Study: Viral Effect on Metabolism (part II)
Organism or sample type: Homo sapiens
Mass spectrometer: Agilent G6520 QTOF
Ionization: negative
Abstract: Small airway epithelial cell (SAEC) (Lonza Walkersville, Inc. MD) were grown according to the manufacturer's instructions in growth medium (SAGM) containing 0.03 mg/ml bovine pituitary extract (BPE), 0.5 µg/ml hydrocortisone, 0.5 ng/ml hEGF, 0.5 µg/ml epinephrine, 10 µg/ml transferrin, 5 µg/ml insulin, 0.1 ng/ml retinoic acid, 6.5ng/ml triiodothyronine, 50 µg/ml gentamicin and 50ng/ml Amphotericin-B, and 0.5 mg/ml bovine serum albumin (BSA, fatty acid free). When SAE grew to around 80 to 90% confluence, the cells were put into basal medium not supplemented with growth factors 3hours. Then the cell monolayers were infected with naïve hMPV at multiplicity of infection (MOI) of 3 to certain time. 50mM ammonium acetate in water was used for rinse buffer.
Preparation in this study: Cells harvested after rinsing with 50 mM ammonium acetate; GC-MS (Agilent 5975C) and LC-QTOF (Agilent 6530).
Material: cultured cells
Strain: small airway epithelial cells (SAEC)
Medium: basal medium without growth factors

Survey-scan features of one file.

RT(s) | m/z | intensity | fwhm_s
896 | 130.994 | 9.5e2 | 71
896 | 352.037 | 8.6e2 | 23
896 | 234.922 | 8.5e2 | 19
897 | 513.286 | 8.8e2 | 38
897 | 537.333 | 8.5e2 | 13
897 | 603.349 | 8.5e2 | 42
898 | 472.257 | 1.0e3 | 29
899 | 235.179 | 1.3e3 | 11
899 | 291.100 | 1.0e3 | 18
900 | 312.988 | 8.8e2 | 75
901 | 271.026 | 1.0e3 | 26
902 | 132.996 | 1.5e3 | 181
902 | 230.991 | 1.3e3 | 37
902 | 438.964 | 1.1e3 | 17
902 | 188.941 | 8.2e2 | 10
903 | 278.159 | 8.4e2 | 7
903 | 429.263 | 8.3e2 | 19
904 | 460.305 | 9.5e2 | 10
904 | 477.324 | 8.3e2 | 35
905 | 450.312 | 1.5e3 | 109
905 | 471.259 | 1.1e3 | 22
905 | 352.856 | 8.4e2 | 13
905 | 334.142 | 7.4e2 | 40
905 | 318.147 | 7.4e2 | 25
906 | 488.285 | 9.6e2 | 45
907 | 194.938 | 1.6e3 | 12
907 | 330.988 | 1.5e3 | 13
907 | 312.985 | 1.1e3 | 6
907 | 438.968 | 9.7e2 | 4
908 | 415.275 | 8.4e2 | 26
909 | 388.971 | 1.2e3 | 28
909 | 204.912 | 1.1e3 | 11
909 | 234.922 | 1.0e3 | 22
909 | 417.273 | 9.5e2 | 5
909 | 457.292 | 8.6e2 | 15
910 | 475.300 | 1.5e3 | 176
910 | 445.285 | 1.3e3 | 7
910 | 195.034 | 1.2e3 | 12
910 | 404.232 | 1.1e3 | 20
910 | 380.977 | 8.0e2 | 10
910 | 254.021 | 7.8e2 | 27
911 | 263.041 | 9.9e2 | 37
911 | 188.938 | 9.8e2 | 57
911 | 265.148 | 8.3e2 | 5
912 | 291.104 | 9.1e2 | 9
912 | 254.023 | 7.8e2 | 11
913 | 280.983 | 1.5e3 | 52
913 | 253.217 | 1.2e3 | 49
913 | 625.396 | 8.2e2 | 56
914 | 325.180 | 1.0e3 | 9
914 | 338.971 | 7.8e2 | 14
914 | 388.129 | 7.6e2 | 9
915 | 274.056 | 1.5e3 | 5
915 | 281.248 | 1.1e3 | 35
916 | 470.252 | 9.6e2 | 23
916 | 326.018 | 7.6e2 | 10
917 | 391.249 | 1.4e3 | 78
917 | 180.992 | 1.4e3 | 82
917 | 233.924 | 9.9e2 | 57
917 | 462.286 | 8.9e2 | 22
917 | 635.360 | 8.5e2 | 26
917 | 117.000 | 8.1e2 | 28
917 | 499.280 | 7.5e2 | 13
918 | 208.935 | 1.3e3 | 73
918 | 198.958 | 9.8e2 | 9
918 | 472.250 | 7.4e2 | 6
920 | 366.984 | 1.2e3 | 7
920 | 352.030 | 8.9e2 | 11
920 | 957.971 | 7.5e2 | 142
920 | 248.046 | 7.5e2 | 9
921 | 261.125 | 9.1e2 | 18
921 | 281.246 | 8.4e2 | 22
921 | 431.274 | 8.4e2 | 13
921 | 210.968 | 7.9e2 | 15
921 | 351.088 | 7.9e2 | 12
922 | 304.172 | 1.0e3 | 21
922 | 351.093 | 9.5e2 | 10
922 | 205.059 | 9.3e2 | 9
922 | 307.009 | 7.6e2 | 23
923 | 489.285 | 1.4e3 | 32
923 | 288.971 | 1.2e3 | 7
923 | 286.912 | 1.1e3 | 66
923 | 345.006 | 9.7e2 | 5
923 | 192.904 | 7.7e2 | 50
924 | 325.173 | 1.2e3 | 24
925 | 450.315 | 1.3e3 | 8
925 | 583.345 | 1.2e3 | 44
925 | 366.987 | 1.2e3 | 5
925 | 380.975 | 7.6e2 | 14
926 | 274.053 | 1.4e3 | 13
926 | 272.152 | 1.4e3 | 15
926 | 624.411 | 1.1e3 | 11
926 | 430.245 | 8.8e2 | 32
926 | 359.201 | 8.0e2 | 24
927 | 463.295 | 1.5e3 | 15
927 | 194.938 | 1.5e3 | 34
927 | 235.181 | 1.4e3 | 52
927 | 230.989 | 1.3e3 | 37
927 | 330.988 | 1.0e3 | 17
929 | 211.058 | 1.2e3 | 9
930 | 423.282 | 1.1e3 | 13
930 | 112.986 | 8.5e2 | 97
931 | 209.069 | 1.6e3 | 66
931 | 417.270 | 1.1e3 | 47
931 | 194.984 | 9.4e2 | 12
931 | 234.926 | 8.7e2 | 7
931 | 610.350 | 8.4e2 | 29
931 | 288.970 | 8.0e2 | 6
932 | 173.079 | 1.3e3 | 20
932 | 210.920 | 1.1e3 | 46
932 | 205.056 | 9.7e2 | 13
932 | 780.024 | 8.7e2 | 10
932 | 161.043 | 8.6e2 | 11
932 | 189.072 | 8.5e2 | 13
932 | 472.251 | 7.5e2 | 8
933 | 406.247 | 8.9e2 | 20
933 | 261.129 | 8.8e2 | 11
933 | 281.249 | 7.8e2 | 22
934 | 145.048 | 8.9e2 | 11
934 | 460.308 | 8.4e2 | 8
935 | 291.100 | 9.0e2 | 23
936 | 445.285 | 1.1e3 | 39
936 | 495.281 | 8.3e2 | 17
936 | 261.125 | 8.1e2 | 10
936 | 565.318 | 7.8e2 | 10
937 | 194.980 | 8.0e2 | 16
937 | 457.290 | 7.7e2 | 59
938 | 365.233 | 1.4e3 | 21
938 | 147.030 | 1.2e3 | 15
938 | 198.955 | 1.1e3 | 23
938 | 347.212 | 1.1e3 | 102
938 | 310.901 | 8.0e2 | 96
938 | 144.992 | 7.9e2 | 15
938 | 269.245 | 7.7e2 | 36
938 | 600.378 | 7.5e2 | 78
939 | 474.287 | 1.1e3 | 36
939 | 234.921 | 9.1e2 | 25
939 | 431.275 | 8.5e2 | 68
940 | 392.240 | 7.8e2 | 46
941 | 304.168 | 1.1e3 | 13
941 | 220.065 | 8.1e2 | 16
942 | 418.248 | 1.0e3 | 17
942 | 404.231 | 9.3e2 | 72
942 | 515.290 | 9.1e2 | 15
942 | 351.093 | 7.9e2 | 18
942 | 563.355 | 7.6e2 | 53
943 | 461.293 | 1.4e3 | 11
943 | 121.129 | 1.1e3 | 22
943 | 271.084 | 1.0e3 | 38
943 | 409.276 | 9.5e2 | 33
943 | 474.276 | 9.1e2 | 18
943 | 276.219 | 8.9e2 | 16
944 | 463.293 | 1.5e3 | 8
944 | 306.076 | 8.0e2 | 21
945 | 418.256 | 1.1e3 | 12
945 | 565.328 | 9.6e2 | 7
945 | 274.056 | 9.3e2 | 20
945 | 492.327 | 7.7e2 | 14
946 | 409.281 | 8.9e2 | 42
947 | 330.985 | 1.2e3 | 21
948 | 292.891 | 1.4e3 | 95
948 | 583.355 | 1.1e3 | 9
948 | 385.096 | 1.0e3 | 18
948 | 129.091 | 1.0e3 | 50
948 | 361.187 | 8.2e2 | 28
949 | 592.331 | 7.8e2 | 42
949 | 610.349 | 7.5e2 | 18
950 | 186.983 | 8.6e2 | 9
950 | 460.309 | 8.4e2 | 23
950 | 205.052 | 8.2e2 | 8
952 | 233.924 | 1.2e3 | 28
952 | 230.988 | 1.0e3 | 10
952 | 267.047 | 7.8e2 | 13
953 | 138.982 | 1.3e3 | 12
953 | 193.983 | 1.2e3 | 11
954 | 531.092 | 1.1e3 | 8
954 | 287.027 | 8.7e2 | 7
955 | 1062.020 | 1.5e3 | 35
955 | 339.199 | 1.4e3 | 5
955 | 305.019 | 1.4e3 | 5
955 | 605.998 | 1.3e3 | 194
955 | 261.060 | 1.2e3 | 4
955 | 706.993 | 1.1e3 | 57
955 | 199.169 | 1.0e3 | 18
955 | 257.238 | 9.5e2 | 6
955 | 405.237 | 8.9e2 | 7
955 | 827.985 | 8.8e2 | 4
955 | 866.003 | 8.3e2 | 11
955 | 307.003 | 7.9e2 | 5
955 | 297.196 | 7.6e2 | 8
956 | 450.310 | 1.5e3 | 59
956 | 259.020 | 1.3e3 | 10
956 | 343.018 | 8.3e2 | 12
957 | 384.990 | 1.3e3 | 7
959 | 230.991 | 9.4e2 | 40
960 | 489.286 | 1.2e3 | 9
960 | 287.955 | 1.0e3 | 9
960 | 366.926 | 9.6e2 | 7
961 | 270.937 | 1.4e3 | 12
961 | 583.347 | 1.2e3 | 12
